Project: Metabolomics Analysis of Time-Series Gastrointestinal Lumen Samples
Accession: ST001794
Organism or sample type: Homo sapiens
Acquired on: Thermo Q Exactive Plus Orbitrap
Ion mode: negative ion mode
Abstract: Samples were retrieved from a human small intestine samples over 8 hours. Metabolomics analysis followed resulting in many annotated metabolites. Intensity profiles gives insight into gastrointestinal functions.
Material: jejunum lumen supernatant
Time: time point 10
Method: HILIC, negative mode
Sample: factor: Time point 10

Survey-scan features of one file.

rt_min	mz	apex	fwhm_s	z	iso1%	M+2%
4.73	496.2717	1.6e5	4	1	34	-
4.73	516.2915	1.4e5	3	-	-	-
4.74	530.2296	1.2e5	5	-	-	-
4.74	85.0027	9.3e4	13	-	-	-
4.75	589.2322	1.6e5	11	1	38	-
4.75	528.2318	1.2e5	4	-	-	-
4.76	511.3004	5.3e5	14	-	-	-
4.76	448.4879	4.0e5	2	1	32	-
4.76	448.4679	3.6e5	2	-	-	-
4.76	65.0129	2.6e5	5	-	-	-
4.76	191.0183	1.5e5	8	-	-	-
4.76	549.2318	9.1e4	2	-	-	-
4.77	486.2777	1.2e5	5	-	-	-
4.78	484.2811	3.5e5	11	-	-	-
4.78	512.3046	1.6e5	6	-	-	-
4.78	377.1336	1.2e5	3	-	-	-
4.78	448.1438	2.7e5	2	-	-	-
4.79	448.4688	5.1e5	1	1	27	-
4.80	449.3371	3.0e5	5	-	-	-
4.80	445.6981	1.9e5	4	-	-	-
4.80	449.1413	1.8e5	2	3	75	-
4.80	450.9341	1.6e5	3	-	-	-
4.80	449.3558	1.5e5	4	-	-	-
4.80	448.4868	5.9e5	2	-	-	-
4.81	485.2852	1.2e5	10	-	-	-
4.81	134.8635	9.5e4	2	-	-	-
4.82	231.0502	1.3e5	2	-	-	-
4.82	448.1211	5.7e5	4	1	27	-
4.83	448.3731	1.5e5	5	-	-	-
4.83	250.0709	1.3e5	2	-	-	-
4.84	304.2106	1.9e5	3	-	-	-
4.85	186.0393	2.6e5	3	-	-	-
4.86	538.3196	4.2e5	3	1	35	-
4.86	112.3293	3.6e5	15	-	-	-
4.86	99.7360	1.5e5	6	-	-	-
4.88	557.3134	2.7e5	2	-	-	-
4.88	449.1325	2.5e5	3	-	-	-
4.89	496.2715	1.5e5	2	-	-	-
4.90	531.2979	2.6e5	4	1	38	-
4.90	191.0182	1.5e5	20	-	-	-
4.90	88.0387	9.6e4	4	-	-	-
4.91	130.0493	3.0e5	8	-	-	-
4.91	448.4900	3.7e5	2	-	-	-
4.91	465.3191	8.5e4	2	-	-	-
4.92	100.9319	5.4e5	2	-	-	-
4.92	116.0238	1.5e5	3	-	-	-
4.92	134.8636	1.4e5	2	-	-	-
4.93	215.0084	1.4e5	1	-	-	-
4.93	448.1391	6.8e5	5	1	28	-
4.93	448.2574	6.7e5	15	1	28	-
4.93	548.2310	2.9e5	13	1	43	-
4.93	304.2055	9.9e4	2	-	-	-
4.93	546.2027	9.9e4	3	-	-	-
4.94	450.9350	2.0e5	3	-	-	-
4.94	65.0129	2.2e5	18	-	-	-
4.94	421.0440	8.7e4	5	-	-	-
4.95	449.3372	3.1e5	7	-	-	-
4.95	452.3169	1.9e5	4	-	-	-
4.95	231.0502	1.7e5	2	-	-	-
4.95	449.3557	1.5e5	4	-	-	-
4.95	448.2365	1.9e5	4	-	-	-
4.95	112.5776	1.1e5	15	-	-	-
4.96	448.1210	6.3e5	3	1	28	-
4.96	448.3628	3.0e5	15	-	-	-
4.97	445.6996	1.9e5	2	-	-	-
4.97	200.0550	1.7e5	3	-	-	-
4.97	450.9304	1.7e5	2	-	-	-
4.98	519.2749	3.3e5	2	2	67	-
4.98	743.9318	2.1e5	2	2	99	-
4.98	448.3834	1.1e5	2	-	-	-
4.98	295.6164	1.1e5	1	-	-	-
4.98	590.2443	2.1e5	2	-	-	-
4.98	526.2828	1.8e5	2	2	38	-
4.98	516.2917	1.6e5	8	-	-	-
4.98	339.0914	1.2e5	2	-	-	-
4.99	301.6260	4.2e5	3	2	38	-
4.99	232.9301	1.1e5	20	-	-	-
4.99	116.0238	1.0e5	75	-	-	-
5.00	61.9868	1.2e5	3	-	-	-
5.00	160.9339	9.2e4	22	-	-	-
5.00	75.0071	8.3e4	5	-	-	-
5.01	538.3192	4.2e5	2	1	32	-
5.01	555.2975	4.0e5	3	1	35	-
5.01	163.0749	9.3e4	3	-	-	-
5.02	100.9320	6.9e5	2	-	-	-
5.02	323.6210	4.8e5	3	2	43	-
5.02	241.0706	2.8e5	4	1	14	-
5.02	144.9218	1.9e5	24	-	-	-
5.02	323.0972	1.7e5	3	-	-	-
5.02	261.0871	8.8e4	4	1	14	-
5.02	112.9839	2.7e5	3	-	-	-
5.02	130.0493	1.0e5	5	-	-	-
5.02	115.9190	2.6e5	12	-	-	-
5.02	116.9269	1.6e5	4	-	-	-
5.03	112.0788	2.3e5	1	-	-	-
5.03	531.2978	6.9e5	2	1	32	5
5.03	101.9321	9.8e4	19	-	-	-
5.04	100.9320	6.8e5	5	-	-	-
5.04	465.3196	1.2e5	13	1	33	-
5.04	185.0440	9.0e4	5	-	-	-
